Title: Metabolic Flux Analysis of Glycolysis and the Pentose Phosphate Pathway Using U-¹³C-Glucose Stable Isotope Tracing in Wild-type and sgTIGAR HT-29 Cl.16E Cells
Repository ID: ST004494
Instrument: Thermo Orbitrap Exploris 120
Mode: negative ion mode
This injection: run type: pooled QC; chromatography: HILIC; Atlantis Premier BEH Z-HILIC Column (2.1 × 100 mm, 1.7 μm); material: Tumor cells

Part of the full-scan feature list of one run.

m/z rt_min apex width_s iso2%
89.024 5.26 4.6e5 2 -
195.906 5.26 2.8e5 10 -
664.118 5.26 6.2e5 3 5
686.100 5.26 1.9e5 2 -
161.046 5.27 1.2e6 4 -
99.045 5.27 3.5e5 4 -
203.023 5.27 2.1e5 9 -
201.026 5.28 1.3e6 48 -
89.024 5.29 4.6e5 1 -
73.567 5.30 4.5e5 1 -
146.046 5.31 3.5e5 1 -
640.194 5.31 2.7e5 2 -
195.051 5.31 1.2e6 2 -
806.079 5.31 4.8e5 2 -
134.047 5.31 4.0e5 32 -
726.043 5.31 3.8e5 2 -
706.066 5.31 2.9e5 2 -
607.184 5.31 2.4e5 2 -
591.189 5.31 2.2e5 2 -
660.013 5.31 1.8e5 2 -
744.105 5.32 1.7e6 2 6
644.039 5.32 1.2e6 2 5
724.076 5.32 6.3e5 2 -
321.130 5.32 4.2e5 4 -
158.939 5.32 3.4e5 5 -
578.010 5.32 2.3e5 2 -
954.614 5.32 1.9e5 1 -
904.581 5.32 1.9e5 2 -
116.929 5.32 8.5e5 6 -
133.014 5.32 6.0e5 2 -
168.028 5.32 5.2e5 1 -
747.080 5.32 2.8e5 3 -
720.060 5.32 2.5e5 3 27
760.079 5.32 2.0e5 2 -
408.011 5.32 1.9e5 2 -
73.567 5.33 8.0e5 2 -
183.970 5.33 6.1e5 1 -
100.934 5.33 4.1e5 1 -
1004.647 5.33 2.2e5 2 -
73.679 5.33 1.9e5 2 -
318.077 5.33 1.7e6 4 5
231.023 5.33 1.6e6 2 -
134.895 5.33 7.8e5 13 -
993.656 5.33 3.9e5 2 -
129.039 5.33 3.8e5 1 -
753.053 5.33 2.3e5 2 -
111.009 5.34 7.9e5 1 -
250.031 5.34 6.8e5 2 -
133.014 5.34 9.9e5 5 -
1022.154 5.34 7.9e5 2 -
308.099 5.34 7.4e5 2 -
134.047 5.34 7.1e5 6 -
88.040 5.34 7.0e5 6 -
421.158 5.34 5.9e5 2 -
306.077 5.34 5.8e5 4 -
184.971 5.34 5.5e5 1 -
165.040 5.34 4.2e5 6 -
74.025 5.34 3.2e5 11 -
847.111 5.34 2.3e5 2 -
809.155 5.34 1.3e6 2 -
231.099 5.34 1.1e6 2 -
687.107 5.34 2.5e5 2 -
869.093 5.34 2.4e5 2 -
194.997 5.34 2.1e5 2 -
731.071 5.34 2.0e5 2 -
709.089 5.34 1.9e5 1 -
195.051 5.35 1.5e6 4 -
735.071 5.35 3.0e5 2 -
1044.135 5.35 2.9e5 2 -
265.148 5.35 2.4e5 2 -
239.077 5.35 1.2e6 1 -
227.961 5.35 7.5e5 3 -
375.019 5.35 6.9e5 2 -
331.055 5.35 5.5e5 2 -
316.061 5.35 4.0e5 2 -
139.981 5.35 3.9e5 3 -
129.019 5.35 3.6e5 3 -
215.961 5.35 3.4e5 2 -
201.981 5.35 2.9e5 2 -
87.009 5.35 2.8e5 3 -
801.240 5.35 2.7e5 2 -
84.045 5.35 2.2e5 2 -
152.002 5.35 2.1e5 2 -
124.007 5.35 2.1e5 2 -
203.020 5.35 2.1e5 4 -
113.024 5.35 2.1e5 4 -
156.997 5.35 2.0e5 2 -
88.988 5.35 2.0e5 3 -
298.130 5.35 1.9e5 3 -
175.025 5.35 1.8e5 2 -
528.080 5.36 1.5e6 2 -
165.960 5.36 1.4e6 2 -
147.043 5.36 8.1e5 2 -
353.037 5.36 8.1e5 2 -
550.062 5.36 7.9e5 2 -
193.035 5.36 6.9e5 3 -
808.119 5.36 5.4e5 3 -
544.054 5.36 4.3e5 2 -
201.071 5.36 4.1e5 3 -
99.926 5.36 3.4e5 4 -
